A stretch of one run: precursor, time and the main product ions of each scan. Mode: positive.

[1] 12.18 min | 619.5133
116.969 3.3
129.053 7.0
134.978 6.0
164.923 5.3
173.082 5.4
195.037 15.8
201.111 9.5
202.116 7.3
282.280 10.4
292.234 5.3
332.297 25.4
334.240 24.5
334.254 7.5
334.270 5.7
352.255 18.4
352.269 5.8
353.136 27.1
355.365 5.8
374.339 21.9
381.378 14.1
416.386 33.7
416.405 6.3
601.446 5.1
601.488 13.9
602.329 40.5
602.487 100.0
602.531 5.1
619.513 39.8

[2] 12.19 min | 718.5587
355.298 4.8
384.325 43.0
401.352 34.5
665.593 100.0
683.604 21.6
701.614 49.0
718.554 7.2

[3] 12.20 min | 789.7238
88.110 3.9
88.119 8.8
384.327 12.3
385.326 8.2
401.347 12.6
402.359 8.4
412.359 17.0
624.286 15.7
665.560 16.2
666.577 16.2
666.617 16.2
684.600 38.3
694.608 16.6
694.632 68.9
701.595 16.6
702.591 5.5
702.626 61.0
704.629 52.8
704.652 30.6
712.633 67.0
789.718 100.0

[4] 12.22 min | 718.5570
355.299 5.0
384.326 42.5
401.352 32.9
665.594 100.0
683.602 22.7
701.616 50.1
718.557 9.7

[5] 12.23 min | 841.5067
377.257 7.7
395.171 15.3
564.500 9.9
603.280 7.7
615.493 100.0
646.559 9.5
723.588 12.3
723.629 4.5
823.667 3.6
841.496 96.1

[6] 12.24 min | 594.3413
60.081 22.0
69.068 2.5
81.069 4.0
141.163 1.8
214.260 16.4
320.327 8.0
355.078 7.0
558.552 7.0
576.537 3.6
576.562 43.0
576.589 37.6
594.341 100.0

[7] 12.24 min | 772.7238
88.117 8.0
321.107 6.8
364.356 7.2
384.320 31.6
395.188 5.7
401.323 3.8
401.350 41.8
414.368 23.2
414.379 5.8
431.391 5.9
431.404 25.6
665.561 7.3
665.583 12.2
665.614 15.9
675.668 12.3
681.614 4.9
683.562 9.9
685.602 12.4
687.615 26.1
687.652 5.0
693.569 5.0
695.604 7.5
695.635 100.0
701.592 10.0
701.638 15.1
704.621 13.8
713.641 44.3
772.720 43.5

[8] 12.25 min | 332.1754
81.073 32.9
91.056 69.8
92.062 11.7
93.064 35.3
105.071 100.0
106.073 75.3
108.052 12.7
109.056 38.2
290.249 83.1

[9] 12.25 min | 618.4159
73.032 8.7
89.063 19.3
183.092 36.8
201.107 96.5
334.251 24.9
573.404 65.1
600.462 100.0
601.349 83.4

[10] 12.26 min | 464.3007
73.047 4.9
74.097 29.7
75.047 5.0
107.051 65.2
119.089 18.8
121.066 4.2
121.078 8.4
133.068 72.9
141.163 4.6
147.079 100.0
149.021 23.4
165.098 4.9
181.086 87.5
219.141 22.7
237.144 29.5
237.156 5.9
447.345 24.3
464.299 41.1

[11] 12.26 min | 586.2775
45.041 10.6
89.059 18.6
107.047 18.3
121.069 4.3
133.068 18.1
133.087 36.3
135.083 9.1
145.067 18.9
195.037 49.4
239.113 6.1
243.227 12.3
287.267 26.6
401.173 15.8
539.238 18.3
569.415 93.8
569.443 56.3
586.276 100.0

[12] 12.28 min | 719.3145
384.325 18.9
385.328 23.7
401.352 14.1
402.357 19.1
665.594 5.6
666.598 100.0
684.608 22.0
701.617 3.0
702.621 47.3
719.320 7.4

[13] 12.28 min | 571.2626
91.056 1.2
105.070 3.7
107.051 6.3
108.054 3.8
133.092 4.2
145.061 2.9
147.080 14.0
163.076 4.7
181.086 13.9
182.097 4.9
195.038 5.1
311.118 8.6
344.156 10.2
395.184 9.7
512.475 2.8
554.391 5.7
571.265 100.0

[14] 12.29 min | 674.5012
105.072 3.7
358.309 38.6
375.334 12.4
384.322 22.3
401.355 15.1
639.578 100.0
657.588 32.7
674.498 15.7

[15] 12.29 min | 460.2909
60.082 11.4
88.078 6.7
91.066 3.6
94.071 5.5
119.083 4.2
136.111 7.2
167.076 6.2
213.101 19.5
255.151 41.0
297.194 41.0
339.238 54.3
381.288 100.0

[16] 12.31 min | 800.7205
100.113 6.4
384.328 31.8
401.356 25.2
484.454 5.4
665.596 100.0
665.647 5.2
683.607 19.3
701.593 7.9
701.620 44.3
800.712 21.6

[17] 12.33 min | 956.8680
358.307 3.5
384.323 20.9
401.349 26.9
639.580 16.4
665.590 89.8
683.600 13.1
921.817 8.1
921.859 5.0
939.836 100.0
939.917 5.2
956.872 3.2

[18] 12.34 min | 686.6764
105.071 10.6
384.323 8.8
385.326 11.3
386.340 98.0
387.341 21.0
401.348 5.0
402.357 8.1
403.366 37.8
404.372 8.5
668.611 46.1
669.623 100.0

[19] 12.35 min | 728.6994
105.071 4.1
195.037 5.1
302.248 4.9
381.381 3.3
383.400 3.3
384.322 21.2
386.345 91.7
401.341 8.0
401.378 3.4
403.366 49.8
414.379 4.6
647.632 15.1
647.668 5.8
665.577 8.0
665.595 24.7
669.585 6.6
669.619 100.0
669.664 16.2
683.590 15.5
683.657 39.1
691.566 11.1
691.611 39.3
693.643 10.4
728.692 71.3

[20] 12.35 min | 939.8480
375.330 3.7
384.322 25.7
386.341 12.2
401.353 25.7
639.587 7.3
665.592 100.0
665.653 9.9
683.575 6.3
683.603 14.4
921.818 5.8
921.839 10.2
939.844 99.5

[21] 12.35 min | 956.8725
384.324 32.5
401.354 25.9
639.566 14.7
665.551 6.0
665.590 95.2
665.637 3.6
683.585 17.5
921.822 11.9
921.844 13.3
921.864 10.6
939.834 100.0
939.880 17.8

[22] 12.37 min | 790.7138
90.092 4.1
122.098 100.0
173.079 3.1
384.320 18.5
384.336 10.8
386.347 13.9
401.343 17.3
401.362 12.6
403.371 15.8
491.374 3.5
601.498 7.7
665.564 8.1
665.595 54.6
665.618 4.0
669.603 6.1
669.623 6.1
683.586 6.2
683.604 4.1
683.630 13.3
695.626 3.1
701.596 15.6
701.622 11.4
705.574 12.5
705.605 14.6
723.598 6.3
790.725 19.9

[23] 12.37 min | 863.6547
116.969 7.1
134.980 3.4
195.036 100.0
583.279 5.4
723.612 7.3
863.652 68.6

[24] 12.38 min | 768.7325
83.088 4.1
100.113 10.8
102.129 3.7
105.070 4.6
386.343 76.7
403.351 6.6
403.369 39.9
669.566 4.7
669.620 100.0
709.676 4.8
768.725 85.4

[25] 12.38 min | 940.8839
375.329 6.3
376.341 5.4
384.318 11.8
384.335 9.0
385.327 17.7
386.311 3.6
401.355 28.7
402.360 10.7
639.553 4.7
639.577 14.0
639.598 25.0
640.577 9.4
665.595 29.4
666.597 100.0
667.599 15.6
667.622 11.4
684.605 10.3
684.640 3.6
922.829 19.7
923.836 35.9
923.912 4.2

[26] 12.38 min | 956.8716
384.326 15.3
401.355 21.2
665.592 81.1
683.592 8.3
921.835 18.1
939.836 100.0

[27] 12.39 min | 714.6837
105.071 7.3
386.341 100.0
403.367 35.4
669.626 97.8
714.679 42.9

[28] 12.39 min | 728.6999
105.071 4.3
386.342 92.7
403.365 32.4
669.626 100.0
683.648 5.6
728.696 61.8

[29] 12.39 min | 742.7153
74.098 37.2
100.116 1.9
105.071 8.5
381.386 2.7
383.381 4.1
384.310 2.7
384.326 5.5
386.339 59.0
401.349 2.8
401.366 2.8
403.362 4.7
403.383 7.4
431.401 3.9
579.545 4.5
647.618 8.3
647.655 11.8
663.429 3.6
665.602 24.5
669.641 10.8
683.598 8.5
683.658 9.7
742.720 100.0

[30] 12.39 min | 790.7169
90.091 12.0
122.095 100.0
384.326 17.5
386.337 11.7
403.357 14.9
665.576 15.3
665.608 28.8
669.624 11.5
701.638 31.5
723.589 24.0

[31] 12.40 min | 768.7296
100.112 13.5
386.332 8.8
386.349 7.5
403.368 12.9
669.628 44.0
691.606 100.0
708.622 3.4
768.728 49.1

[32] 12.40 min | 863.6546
116.969 12.9
134.981 3.5
152.995 5.3
195.036 100.0
583.241 7.8
723.608 9.4
863.648 82.0

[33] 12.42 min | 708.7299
100.114 5.4
366.364 3.7
383.397 33.2
649.656 100.0

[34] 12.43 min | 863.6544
116.968 10.5
195.036 100.0
383.406 3.9
583.255 3.3
692.602 12.3
708.595 59.7
708.631 17.0
708.660 3.6
863.646 57.1

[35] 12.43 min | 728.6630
105.070 4.9
386.340 84.6
403.366 37.3
665.605 3.8
669.624 100.0
670.632 3.0
683.652 4.8

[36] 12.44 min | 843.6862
195.036 27.3
383.407 3.8
386.342 23.9
647.637 3.3
649.656 100.0
723.587 17.0
843.677 18.9

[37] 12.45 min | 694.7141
100.113 3.4
366.373 5.9
383.397 26.4
649.653 100.0

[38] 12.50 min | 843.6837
116.969 7.1
143.115 3.5
158.155 3.7
159.157 3.2
195.036 42.5
366.377 4.5
383.392 14.6
383.405 6.4
565.507 3.5
616.486 5.4
617.512 12.2
649.653 100.0
723.597 42.5
723.630 6.4
780.746 3.1
843.692 14.3

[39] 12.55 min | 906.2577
147.066 2.7
207.031 3.8
221.084 9.9
267.000 3.3
281.051 12.9
295.101 4.4
326.965 1.6
341.018 18.0
355.069 34.4
369.118 1.6
400.988 1.7
415.039 3.0
429.086 39.1
503.107 3.4
651.128 1.2
889.226 2.0
906.254 100.0

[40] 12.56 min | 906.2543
147.066 3.4
207.031 4.0
221.083 10.9
266.999 4.7
281.049 12.9
295.100 4.1
326.966 2.4
341.016 17.0
355.067 34.8
369.114 2.2
400.996 1.7
415.036 3.2
429.084 49.0
489.051 2.3
503.112 2.9
577.129 2.0
889.218 2.7
906.253 100.0

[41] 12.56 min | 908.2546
147.066 1.6
207.032 2.2
221.083 5.7
222.084 1.6
223.082 1.8
266.994 2.6
281.051 6.9
282.052 2.7
283.054 1.5
295.100 1.8
296.105 1.5
297.103 1.4
341.017 8.1
342.019 4.6
343.019 4.3
355.072 15.6
356.078 7.0
357.071 8.3
400.997 1.2
429.088 12.8
430.089 11.7
431.086 12.9
504.108 1.6
505.107 2.0
652.125 1.2
653.130 2.3
891.205 2.4
908.258 100.0

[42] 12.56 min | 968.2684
80.051 100.0
147.070 3.2
384.289 5.2
384.329 9.8
385.315 5.2
386.342 17.1
401.349 16.7
665.576 12.9
665.590 15.5
666.598 29.3
666.624 6.9
667.617 61.3
668.596 22.4
668.628 13.0
668.642 3.5
684.612 5.2
723.604 7.2
949.853 14.4
949.920 6.2
950.863 22.7
951.853 3.1
951.872 6.2
968.277 18.7

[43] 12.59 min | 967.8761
80.051 3.6
384.326 14.5
386.342 16.3
401.351 15.0
403.366 12.7
665.593 7.8
667.609 100.0
949.869 17.9
967.876 92.7

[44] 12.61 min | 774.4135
74.098 31.1
367.301 3.9
384.322 25.3
401.345 11.1
412.361 10.4
415.368 3.4
665.596 100.0
683.563 5.4
683.589 3.2
683.612 4.3
683.626 10.8
693.633 25.5
701.578 5.4
701.601 12.5
701.623 30.9
729.631 7.8
729.694 4.4
774.403 12.6

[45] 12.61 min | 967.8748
384.328 13.8
386.341 14.8
401.351 15.5
403.368 13.7
667.612 100.0
949.860 18.0
967.878 82.1

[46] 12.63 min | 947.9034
364.356 1.7
381.378 3.0
381.395 2.9
383.402 3.0
645.625 19.0
647.638 49.4
647.673 5.6
663.625 2.8
663.653 2.5
929.837 1.7
929.883 10.3
929.926 2.2
947.908 100.0

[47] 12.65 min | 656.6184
105.069 2.6
252.263 9.4
264.269 11.6
282.276 35.3
300.285 4.4
318.301 7.5
339.326 6.2
358.307 3.2
375.345 9.8
384.332 16.5
602.569 6.2
620.561 2.1
620.594 18.9
638.469 4.3
638.561 4.3
638.598 66.7
638.617 64.5
639.578 24.5
656.610 100.0

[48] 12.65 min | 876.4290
116.970 6.7
195.039 23.1
251.113 6.6
381.382 12.1
382.375 8.1
645.647 31.5
646.605 47.3
646.648 84.2
663.620 21.3
664.633 50.7
682.642 100.0
682.671 40.6
682.696 16.2
723.569 5.6
723.593 25.0
723.619 11.1
823.380 23.7
858.558 12.1

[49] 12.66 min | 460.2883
94.064 3.7
136.114 16.7
147.079 9.2
213.106 20.8
255.148 30.3
297.194 26.1
339.242 68.1
381.287 100.0
381.304 24.0

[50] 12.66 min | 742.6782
74.099 12.7
131.088 3.8
159.112 6.2
382.382 3.2
382.402 3.2
384.324 33.7
384.386 6.4
401.354 36.2
401.372 9.9
579.546 4.0
647.632 52.0
647.659 39.7
665.589 44.5
665.631 57.0
683.568 17.2
683.610 36.5
683.641 12.9
683.659 38.5
683.681 4.3
685.608 17.2
697.642 4.3
739.563 29.0
739.585 100.0

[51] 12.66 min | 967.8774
384.325 12.5
386.340 11.2
401.351 13.2
403.366 15.1
665.598 4.2
667.608 100.0
949.856 15.2
967.875 81.8

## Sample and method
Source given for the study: unidentified soil organisms
MS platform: TripleTOF 5600
Material: soil
Method: positive mode, TripleTOF 5600
Study: Nitrogen deposition soil samples
MassIVE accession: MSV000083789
